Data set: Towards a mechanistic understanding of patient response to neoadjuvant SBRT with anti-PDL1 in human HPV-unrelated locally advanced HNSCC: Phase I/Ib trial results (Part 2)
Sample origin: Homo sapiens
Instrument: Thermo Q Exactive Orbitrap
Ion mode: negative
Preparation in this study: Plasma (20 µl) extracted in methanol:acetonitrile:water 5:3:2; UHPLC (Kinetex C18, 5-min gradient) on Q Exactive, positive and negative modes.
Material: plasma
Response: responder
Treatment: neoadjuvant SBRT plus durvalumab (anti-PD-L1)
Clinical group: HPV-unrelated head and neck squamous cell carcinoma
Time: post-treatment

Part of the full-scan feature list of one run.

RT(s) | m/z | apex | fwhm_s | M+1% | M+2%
10 | 270.975 | 5.5e3 | 7 | - | -
10 | 232.975 | 1.1e4 | 10 | - | -
10 | 213.149 | 4.9e3 | 5 | - | -
10 | 204.966 | 4.3e3 | 4 | - | -
11 | 155.960 | 5.8e3 | 6 | - | -
11 | 180.972 | 5.6e3 | 4 | - | -
11 | 235.962 | 4.7e3 | 10 | - | -
11 | 197.807 | 2.5e4 | 9 | - | -
11 | 195.810 | 1.9e4 | 15 | - | -
11 | 190.928 | 1.5e4 | 20 | - | -
11 | 199.804 | 1.2e4 | 7 | - | -
11 | 204.943 | 9.7e3 | 23 | - | -
11 | 174.969 | 7.2e3 | 10 | - | -
12 | 146.937 | 1.2e4 | 23 | - | -
12 | 146.965 | 6.0e3 | 9 | - | -
12 | 154.013 | 5.6e3 | 6 | - | -
12 | 249.978 | 5.3e3 | 5 | - | -
12 | 131.035 | 1.5e4 | 10 | - | -
13 | 218.959 | 1.0e4 | 23 | - | -
13 | 153.054 | 4.6e3 | 9 | - | -
13 | 164.082 | 4.6e3 | 8 | - | -
13 | 145.097 | 4.4e3 | 6 | - | -
13 | 106.003 | 6.3e3 | 21 | - | -
14 | 192.077 | 6.0e3 | 15 | - | -
14 | 154.050 | 5.4e3 | 23 | - | -
14 | 142.061 | 4.4e3 | 5 | - | -
14 | 102.001 | 4.1e3 | 4 | - | -
14 | 96.031 | 5.6e3 | 11 | - | -
14 | 219.175 | 4.0e3 | 5 | - | -
15 | 118.925 | 2.1e4 | 18 | - | -
15 | 115.002 | 6.9e3 | 5 | - | -
15 | 142.995 | 5.4e3 | 15 | - | -
15 | 203.092 | 5.3e3 | 13 | - | -
15 | 158.046 | 4.6e3 | 9 | - | -
15 | 138.889 | 6.7e3 | 4 | - | -
15 | 129.988 | 5.3e3 | 8 | - | -
15 | 147.019 | 5.1e3 | 5 | - | -
15 | 163.025 | 4.3e3 | 5 | - | -
15 | 192.022 | 3.6e3 | 4 | - | -
16 | 162.967 | 1.7e4 | 3 | - | -
16 | 152.034 | 5.2e3 | 16 | - | -
16 | 226.965 | 4.9e3 | 2 | - | -
16 | 106.016 | 4.5e3 | 6 | - | -
16 | 131.983 | 4.5e3 | 6 | - | -
17 | 102.987 | 9.9e3 | 17 | - | -
17 | 147.055 | 5.1e3 | 21 | - | -
17 | 159.014 | 1.1e4 | 16 | - | -
17 | 207.967 | 6.3e3 | 11 | - | -
17 | 128.003 | 5.5e3 | 21 | - | -
17 | 158.089 | 5.1e3 | 12 | - | -
17 | 118.028 | 4.8e3 | 16 | - | -
17 | 180.972 | 3.8e3 | 4 | - | -
18 | 131.045 | 1.1e4 | 28 | - | -
18 | 97.028 | 5.5e3 | 6 | - | -
19 | 153.913 | 6.1e3 | 16 | - | -
19 | 153.054 | 5.3e3 | 9 | - | -
19 | 203.056 | 4.9e3 | 4 | - | -
19 | 196.943 | 4.9e3 | 8 | - | -
19 | 150.001 | 4.7e3 | 8 | - | -
19 | 188.009 | 7.5e3 | 19 | - | -
19 | 163.025 | 5.1e3 | 12 | - | -
20 | 148.014 | 6.2e3 | 19 | - | -
20 | 192.077 | 4.7e3 | 6 | - | -
20 | 162.018 | 4.5e3 | 7 | - | -
20 | 147.019 | 4.4e3 | 3 | - | -
21 | 130.982 | 3.6e4 | 21 | - | -
21 | 162.967 | 1.6e4 | 4 | - | -
21 | 96.976 | 6.0e3 | 11 | - | -
21 | 153.867 | 4.4e3 | 8 | - | -
22 | 158.977 | 1.2e5 | 20 | - | -
22 | 172.993 | 1.1e5 | 20 | - | -
22 | 187.009 | 8.1e4 | 20 | - | -
22 | 201.025 | 4.3e4 | 20 | - | -
22 | 144.998 | 2.5e4 | 21 | - | -
22 | 189.974 | 1.8e4 | 26 | - | -
22 | 208.960 | 1.5e4 | 21 | - | -
22 | 189.006 | 1.1e4 | 20 | - | -
22 | 148.948 | 8.8e3 | 19 | - | -
22 | 318.929 | 6.1e3 | 16 | - | -
22 | 146.996 | 5.8e3 | 12 | - | -
22 | 204.966 | 5.7e3 | 15 | - | -
22 | 108.936 | 5.6e3 | 13 | - | -
22 | 270.975 | 5.4e3 | 7 | - | -
22 | 155.960 | 5.2e3 | 16 | - | -
22 | 123.007 | 4.8e3 | 4 | - | -
22 | 145.024 | 4.3e3 | 4 | - | -
22 | 120.953 | 4.3e3 | 8 | - | -
22 | 115.002 | 6.4e3 | 5 | - | -
22 | 222.976 | 5.5e3 | 15 | - | -
22 | 167.833 | 5.2e3 | 12 | - | -
22 | 144.044 | 4.0e3 | 5 | - | -
23 | 232.921 | 5.5e3 | 20 | - | -
23 | 207.941 | 3.5e4 | 18 | - | -
23 | 162.967 | 1.6e4 | 2 | - | -
23 | 159.978 | 1.4e4 | 20 | - | -
23 | 150.953 | 7.7e3 | 17 | - | -
23 | 119.033 | 7.1e3 | 11 | - | -
23 | 246.886 | 6.9e3 | 15 | - | -
23 | 206.980 | 6.6e3 | 17 | - | -
23 | 126.038 | 6.4e3 | 14 | - | -
23 | 129.018 | 6.3e3 | 5 | - | -
23 | 275.929 | 6.2e3 | 11 | - | -
23 | 120.923 | 6.1e3 | 5 | - | -
23 | 153.922 | 5.8e3 | 10 | - | -
23 | 129.988 | 5.7e3 | 7 | - | -
23 | 180.972 | 5.6e3 | 9 | - | -
23 | 131.000 | 5.4e3 | 5 | - | -
23 | 189.966 | 5.0e3 | 13 | - | -
23 | 102.063 | 4.9e3 | 4 | - | -
23 | 304.914 | 4.9e3 | 4 | - | -
23 | 162.055 | 4.8e3 | 6 | - | -
23 | 111.038 | 4.7e3 | 10 | - | -
23 | 123.044 | 4.6e3 | 6 | - | -
23 | 154.013 | 4.4e3 | 5 | - | -
24 | 226.965 | 7.9e3 | 11 | - | -
24 | 203.022 | 6.3e3 | 15 | - | -
24 | 143.035 | 4.9e3 | 13 | - | -
24 | 249.978 | 4.1e3 | 4 | - | -
25 | 178.948 | 1.3e4 | 20 | - | -
25 | 166.923 | 1.3e4 | 26 | - | -
25 | 129.018 | 6.7e3 | 5 | - | -
25 | 119.961 | 6.5e3 | 15 | - | -
26 | 162.967 | 1.6e4 | 4 | - | -
26 | 83.049 | 4.8e3 | 3 | - | -
26 | 133.998 | 4.9e3 | 6 | - | -
27 | 93.019 | 4.8e3 | 7 | - | -
27 | 166.025 | 4.7e3 | 5 | - | -
27 | 176.959 | 7.4e3 | 27 | - | -
28 | 235.973 | 6.4e4 | 20 | - | -
28 | 177.967 | 5.6e4 | 20 | - | -
28 | 236.971 | 2.7e4 | 16 | - | -
28 | 243.909 | 1.3e4 | 20 | - | -
28 | 196.905 | 6.4e3 | 10 | - | -
28 | 147.963 | 5.9e3 | 16 | - | -
28 | 165.931 | 5.7e3 | 17 | - | -
28 | 102.001 | 5.5e3 | 4 | - | -
28 | 76.011 | 5.3e3 | 11 | - | -
28 | 148.938 | 5.2e3 | 8 | - | -
28 | 130.058 | 5.0e3 | 4 | - | -
28 | 158.035 | 5.0e3 | 13 | - | -
28 | 147.019 | 4.6e3 | 5 | - | -
28 | 135.038 | 4.6e3 | 9 | - | -
28 | 176.949 | 1.4e4 | 16 | - | -
28 | 194.923 | 1.0e4 | 13 | - | -
28 | 176.969 | 8.8e3 | 18 | - | -
28 | 151.951 | 6.6e3 | 18 | - | -
28 | 257.925 | 5.8e3 | 18 | - | -
28 | 106.016 | 5.4e3 | 10 | - | -
28 | 173.117 | 4.7e3 | 5 | - | -
28 | 153.091 | 4.7e3 | 5 | - | -
28 | 162.954 | 4.3e3 | 6 | - | -
28 | 190.858 | 4.1e3 | 5 | - | -
29 | 162.967 | 1.5e4 | 2 | - | -
30 | 162.933 | 1.5e4 | 16 | - | -
30 | 129.018 | 5.8e3 | 3 | - | -
30 | 138.889 | 5.7e3 | 3 | - | -
30 | 192.077 | 5.0e3 | 4 | - | -
30 | 96.031 | 4.8e3 | 3 | - | -
30 | 261.914 | 5.1e3 | 9 | - | -
31 | 132.943 | 6.3e3 | 11 | - | -
31 | 102.932 | 6.0e3 | 14 | - | -
31 | 216.853 | 5.9e3 | 3 | - | -
31 | 304.914 | 4.6e3 | 4 | - | -
31 | 234.975 | 6.4e4 | 18 | - | -
31 | 149.936 | 5.1e4 | 17 | - | -
31 | 160.938 | 3.7e4 | 16 | - | -
31 | 221.957 | 3.6e4 | 19 | - | -
31 | 193.926 | 3.4e4 | 18 | - | -
31 | 146.922 | 3.3e4 | 16 | - | -
31 | 90.932 | 3.1e4 | 16 | - | -
31 | 220.959 | 2.9e4 | 17 | - | -
31 | 91.930 | 2.4e4 | 18 | - | -
31 | 148.918 | 1.3e4 | 15 | - | -
31 | 222.955 | 1.2e4 | 15 | - | -
31 | 89.924 | 1.0e4 | 13 | - | -
31 | 147.920 | 9.9e3 | 15 | - | -
31 | 92.928 | 9.7e3 | 12 | - | -
31 | 107.925 | 9.5e3 | 19 | - | -
31 | 121.941 | 8.0e3 | 21 | - | -
31 | 90.922 | 7.5e3 | 18 | - | -
31 | 255.822 | 6.7e3 | 22 | - | -
31 | 115.002 | 6.6e3 | 6 | - | -
31 | 108.922 | 6.5e3 | 18 | - | -
31 | 167.056 | 6.0e3 | 6 | - | -
31 | 136.893 | 5.8e3 | 8 | - | -
31 | 191.946 | 5.8e3 | 18 | - | -
33 | 252.531 | 8.3e4 | 2 | - | -
33 | 100.932 | 3.1e4 | 1 | - | -
33 | 969.130 | 1.6e5 | 3 | - | -
33 | 345.995 | 1.2e5 | 2 | - | -
33 | 304.000 | 1.0e5 | 2 | - | -
33 | 494.049 | 5.2e4 | 1 | - | -
33 | 259.019 | 4.2e4 | 1 | - | -
33 | 449.152 | 1.6e5 | 3 | - | -
33 | 171.498 | 1.3e5 | 3 | - | -
33 | 303.002 | 8.7e4 | 2 | - | -
33 | 214.025 | 5.4e4 | 2 | - | -
33 | 230.981 | 4.3e4 | 1 | - | -
33 | 352.015 | 3.9e4 | 1 | - | -
34 | 627.090 | 8.2e4 | 3 | - | -
